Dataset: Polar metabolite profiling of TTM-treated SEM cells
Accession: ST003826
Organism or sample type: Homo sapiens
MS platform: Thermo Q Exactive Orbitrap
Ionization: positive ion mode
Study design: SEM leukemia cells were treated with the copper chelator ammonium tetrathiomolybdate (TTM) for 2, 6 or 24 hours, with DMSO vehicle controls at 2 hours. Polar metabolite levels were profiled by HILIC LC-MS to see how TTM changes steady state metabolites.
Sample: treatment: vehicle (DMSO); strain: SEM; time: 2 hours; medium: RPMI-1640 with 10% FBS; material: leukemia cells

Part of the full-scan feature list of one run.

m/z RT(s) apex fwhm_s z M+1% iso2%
86.974 1110 1.2e5 9 - - -
968.778 1111 9.8e5 21 1 17 -
707.813 1111 9.6e5 22 - - -
791.795 1111 9.0e5 17 - - -
610.866 1111 8.8e5 22 - - -
811.804 1111 8.1e5 16 - - -
634.821 1111 7.6e5 17 - - -
667.794 1111 7.1e5 17 - - -
769.813 1111 6.1e5 22 - - -
853.795 1111 5.7e5 15 - - -
605.794 1111 5.0e5 22 - - -
932.706 1111 4.8e5 23 - - -
848.722 1111 4.8e5 14 - - -
948.768 1111 4.5e5 13 - - -
425.288 1111 3.9e5 24 - - -
527.888 1111 3.5e5 18 - - -
959.759 1111 3.0e5 20 - - -
638.798 1111 2.7e5 20 - - -
728.323 1111 2.3e5 15 - - -
582.341 1111 2.3e5 17 - - -
102.974 1111 2.2e5 20 - - -
700.799 1111 2.2e5 22 - - -
70.754 1111 1.8e5 22 - - -
77.642 1111 1.6e5 20 - - -
70.315 1111 1.1e5 25 - - -
623.830 1112 9.4e5 18 - - -
727.823 1112 8.8e5 17 - - -
718.804 1112 8.8e5 20 - - -
358.919 1112 5.6e5 22 - - -
917.769 1112 5.5e5 24 - - -
842.804 1112 4.7e5 11 - - -
625.803 1112 4.6e5 11 - - -
674.838 1112 4.4e5 7 - - -
104.008 1112 4.0e5 28 - - -
939.750 1112 3.8e5 18 - - -
404.887 1112 3.7e5 22 - - -
897.759 1112 3.5e5 17 - - -
700.769 1112 2.7e5 21 - - -
413.267 1112 2.4e5 10 - - -
781.306 1112 2.3e5 16 - - -
